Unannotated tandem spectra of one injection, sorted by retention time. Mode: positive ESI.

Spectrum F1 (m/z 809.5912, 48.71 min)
  791.7259; 89
  790.7008; 105
  708.7253; 32
  707.6313; 27
  668.7365; 54
  624.7221; 33
  610.6412; 118
  609.6272; 98
  578.7158; 116
  577.5798; 62
  540.4707; 41
  536.6678; 26
  535.6019; 27
  508.5005; 23
  231.1060; 47
  186.0457; 26
  185.0642; 74
  183.9973; 999

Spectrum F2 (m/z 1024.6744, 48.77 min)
  1007.9727; 21
  1006.8224; 999
  966.9882; 47
  862.8971; 86
  862.0839; 44
  844.7756; 206
  700.6976; 113
  682.6164; 139
  609.6764; 20
  538.6346; 111
  520.6880; 593
  502.5861; 68
  264.3062; 48

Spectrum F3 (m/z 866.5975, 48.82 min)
  848.8328; 117
  848.1222; 75
  834.9011; 54
  832.7051; 34
  824.8936; 39
  808.7195; 149
  806.8455; 58
  779.6709; 30
  765.6359; 471
  735.5115; 47
  725.7614; 29
  699.8546; 29
  683.6830; 92
  667.6276; 113
  662.7169; 30
  625.8335; 40
  609.6383; 999
  600.6128; 35
  578.8367; 28
  577.6299; 43
  570.5166; 108
  542.2728; 42
  506.4803; 32
  350.2927; 72
  292.1344; 45
  258.1143; 668
  257.0181; 29
  184.0733; 45

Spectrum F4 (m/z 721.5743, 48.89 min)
  703.7501; 109
  702.6437; 135
  186.0694; 42
  184.9953; 200
  184.0068; 999

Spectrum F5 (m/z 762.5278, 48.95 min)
  621.5719; 376
  577.6253; 999
  185.0001; 21
  183.9946; 195

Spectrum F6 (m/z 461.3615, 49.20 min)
  443.4800; 57
  429.4870; 71
  321.1473; 197
  307.1608; 304
  303.1161; 902
  289.1219; 999
  287.9832; 35
  155.1087; 715
  148.9474; 108
  141.0623; 773
  113.0502; 109
  99.0277; 354
  85.0332; 357

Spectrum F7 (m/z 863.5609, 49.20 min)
  840.2740; 49
  802.1439; 47
  711.2628; 62
  709.3923; 51
  678.5584; 100
  576.6495; 60
  376.8616; 56
  373.2897; 59
  241.1365; 51
  185.0764; 122
  184.0730; 999
  131.8876; 45
  114.9583; 50

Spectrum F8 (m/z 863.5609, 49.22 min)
  846.7464; 28
  845.6583; 217
  831.2010; 34
  828.6831; 31
  805.6830; 119
  804.6472; 33
  803.8146; 28
  765.6888; 28
  751.7147; 69
  744.5606; 28
  732.7514; 377
  731.9515; 105
  730.7887; 46
  678.6520; 966
  677.7147; 104
  652.6848; 173
  651.8351; 38
  628.8314; 28
  603.5977; 999
  596.4218; 26
  583.4545; 99
  579.2740; 177
  503.3622; 29
  479.3470; 27
  367.3422; 27
  337.3029; 31
  317.1154; 27
  264.0711; 25

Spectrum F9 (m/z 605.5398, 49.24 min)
  587.7026; 153
  549.6903; 109
  548.7227; 121
  531.6081; 272
  530.6385; 295
  320.2850; 999
  319.2905; 733
  302.3572; 157
  269.2790; 113
  268.2774; 445
  267.2593; 524
  266.2614; 208
  265.2533; 597
  264.3193; 886
  263.2272; 679
  250.2914; 113
  249.2660; 217
  247.2076; 131
  246.2769; 150
  245.2558; 182
  177.1940; 167
  175.0868; 115
  163.1404; 162
  161.0558; 117
  151.1061; 104
  149.1494; 153
  137.0801; 122
  135.1148; 127

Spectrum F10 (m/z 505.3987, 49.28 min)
  496.8485; 174
  489.3318; 44
  487.5618; 999
  486.8032; 119
  477.2523; 48
  476.4084; 32
  473.5477; 63
  470.4393; 45
  463.4854; 179
  459.7476; 91
  447.4154; 227
  446.4997; 71
  445.5451; 198
  429.4894; 86
  428.4745; 86
  417.3711; 90
  403.4217; 31
  379.1562; 33
  365.1146; 57
  353.3198; 37
  334.9429; 41
  332.2384; 37
  331.1718; 40
  277.2773; 40
  237.2603; 57
  229.2259; 53
  165.1283; 51
  135.0780; 60

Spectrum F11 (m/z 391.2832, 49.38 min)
  373.3850; 28
  279.1343; 834
  261.0951; 104
  167.0034; 213
  148.9413; 999
  113.0427; 273

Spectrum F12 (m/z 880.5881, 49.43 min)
  862.8591; 43
  823.3327; 21
  822.6251; 999
  793.6481; 113
  627.7025; 67
  596.3809; 26
  184.0333; 114

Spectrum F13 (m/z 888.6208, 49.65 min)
  705.3804; 218
  703.5676; 129
  669.5270; 74
  628.5375; 88
  575.5448; 71
  560.3704; 75
  556.1033; 72
  490.9289; 60
  462.1089; 63
  436.7668; 83
  426.0917; 56
  344.2679; 95
  342.3089; 107
  341.3025; 100
  283.0117; 86
  234.0477; 63
  225.9263; 76
  191.1407; 69
  184.0732; 999
  173.1324; 76
  146.1731; 58
  97.0490; 51

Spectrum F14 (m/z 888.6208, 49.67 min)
  870.7142; 59
  830.6481; 626
  829.6093; 69
  828.6566; 20
  757.6481; 706
  756.6621; 111
  705.5410; 76
  703.7217; 574
  628.6898; 999
  627.6767; 176
  344.3644; 23
  342.3836; 25
  341.4046; 40

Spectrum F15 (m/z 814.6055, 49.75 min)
  796.7722; 25
  756.6892; 293
  755.6464; 22
  716.5314; 128
  673.6566; 837
  672.6633; 144
  671.6195; 59
  629.6746; 999
  628.7245; 189
  627.6641; 104
  603.6499; 71
  544.5144; 39
  184.0106; 116

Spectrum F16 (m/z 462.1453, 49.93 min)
  445.3882; 117
  444.3842; 412
  426.3613; 52
  416.3872; 52
  360.0291; 978
  359.0287; 308
  342.0181; 999
  341.0175; 373
  325.9860; 153
  324.9744; 52
  319.1276; 48
  313.2699; 44
  226.0428; 86
  225.0426; 162
  223.0647; 61
  201.2110; 55
  167.0540; 74
  153.8996; 51
  150.0440; 155
  149.0449; 557
  147.0653; 95

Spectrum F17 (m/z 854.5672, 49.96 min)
  836.7277; 57
  795.5865; 994
  794.6318; 295
  793.8860; 24
  756.6477; 24
  671.7234; 153
  670.7720; 72
  669.7713; 36
  550.5743; 22
  184.0022; 999

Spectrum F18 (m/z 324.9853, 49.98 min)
  316.3595; 180
  308.2169; 50
  307.3720; 999
  299.2725; 83
  293.1745; 49
  283.1628; 132
  279.3262; 352
  269.2824; 24
  265.2887; 147
  257.2607; 65
  219.0045; 55
  213.1866; 97
  199.1086; 171
  190.0646; 54
  189.1770; 45
  181.9986; 36
  181.1817; 84
  173.0890; 72
  137.0535; 39
  135.0636; 112
  123.0934; 65
  121.1078; 47
  97.0917; 47

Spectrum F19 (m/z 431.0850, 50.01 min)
  361.0574; 257
  360.0851; 44
  359.0920; 53
  343.0623; 999
  342.0801; 162
  341.0908; 167
  166.1366; 34
  165.0921; 40

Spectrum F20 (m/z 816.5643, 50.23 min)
  799.7914; 48
  798.7780; 142
  784.7993; 167
  758.6962; 169
  757.6456; 245
  756.5967; 64
  718.7458; 171
  675.6177; 28
  674.3286; 22
  647.6408; 64
  633.6591; 60
  631.6607; 999
  630.6818; 193
  629.6820; 361
  628.6569; 33
  627.7977; 37
  603.7606; 59
  546.5144; 564
  545.5657; 41
  520.4166; 65
  396.2736; 25
  185.0967; 72
  184.0133; 630

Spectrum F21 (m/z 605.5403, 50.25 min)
  587.7744; 107
  549.7036; 176
  548.6288; 110
  531.7417; 292
  530.7309; 428
  342.3684; 203
  341.4105; 139
  321.3338; 380
  320.3141; 999
  319.3059; 831
  268.3213; 352
  266.3090; 152
  265.2761; 458
  264.2878; 702
  263.2465; 729
  249.2166; 154
  247.3102; 155
  246.2708; 189
  189.1402; 124
  177.1928; 145
  175.1936; 187
  163.1161; 225
  162.1613; 119
  161.0763; 152
  151.1532; 116
  149.1386; 208
  137.1300; 111
  135.0689; 221

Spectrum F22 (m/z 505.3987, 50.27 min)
  497.2176; 262
  490.1369; 43
  489.2288; 239
  488.4394; 845
  487.4000; 999
  477.4543; 44
  475.5702; 41
  469.2772; 237
  465.6708; 54
  462.1611; 360
  461.4608; 64
  447.3766; 224
  445.5307; 253
  407.4158; 63
  401.7510; 95
  391.2804; 103
  364.4310; 274
  357.2997; 84
  351.4152; 154
  349.1920; 120
  341.4213; 41
  335.3665; 138
  324.7271; 348
  311.2566; 177
  264.2997; 57
  184.0538; 232
  159.1094; 71
  149.1486; 88

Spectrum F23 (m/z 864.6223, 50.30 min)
  846.7303; 267
  806.6303; 912
  804.6835; 55
  681.6284; 21
  679.6812; 999
  653.6637; 92
  568.4829; 27
  554.5657; 21
  524.4428; 30
  522.6489; 51
  521.6923; 43
  183.9845; 146

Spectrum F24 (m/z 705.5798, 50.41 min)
  186.0776; 109
  185.0768; 255
  184.0732; 999
  124.9998; 42

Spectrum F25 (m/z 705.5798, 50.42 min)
  687.7277; 66
  686.7132; 115
  186.0101; 42
  185.0158; 213
  184.0491; 999

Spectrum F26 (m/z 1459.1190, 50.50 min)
  940.5480; 38
  939.7787; 999
  939.1614; 87
  770.7245; 96
  756.7086; 973
  717.7645; 32
  703.7263; 603
  685.7404; 22

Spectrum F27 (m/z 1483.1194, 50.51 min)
  963.7253; 999
  794.6831; 83
  780.6609; 904
  717.7126; 22
  703.6750; 494
  685.7628; 23

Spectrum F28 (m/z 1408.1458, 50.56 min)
  888.7148; 194
  887.7239; 721
  886.7299; 481
  718.6837; 39
  717.7057; 29
  705.6240; 202
  704.6624; 999
  703.7250; 835
  686.7015; 30
  685.6874; 27

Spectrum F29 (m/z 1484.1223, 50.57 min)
  966.4642; 25
  965.7283; 999
  964.8877; 189
  963.8741; 63
  796.7002; 89
  782.6841; 891
  781.8287; 177
  780.6617; 64
  717.6623; 30
  705.7000; 28
  704.7006; 69
  703.6790; 517
  685.6764; 21

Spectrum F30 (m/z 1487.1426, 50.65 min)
  1428.3066; 25
  967.8014; 743
  966.8322; 999
  965.8907; 408
  965.2374; 35
  887.8779; 23
  886.9154; 24
  798.7699; 55
  797.7712; 90
  796.7953; 38
  784.7367; 493
  783.7435; 858
  782.7700; 490
  781.9654; 21
  718.8453; 26
  705.7909; 217
  704.7402; 482
  703.7285; 343

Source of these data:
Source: Papio anubis
MS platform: LTQ Orbitrap Velos (Thermo Scientific)
Preparation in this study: Lipid extraction from fetal left ventricle tissue; nanoACQUITY UPLC HSS T3 reverse-phase column, positive ESI, LTQ Orbitrap Velos, m/z 200-2000.
Material: fetal cardiac tissue
Project: MetaboLights MTBLS426 - GNPS Sexual dimorphism in the fetal cardiac response to maternal nutrient restriction.
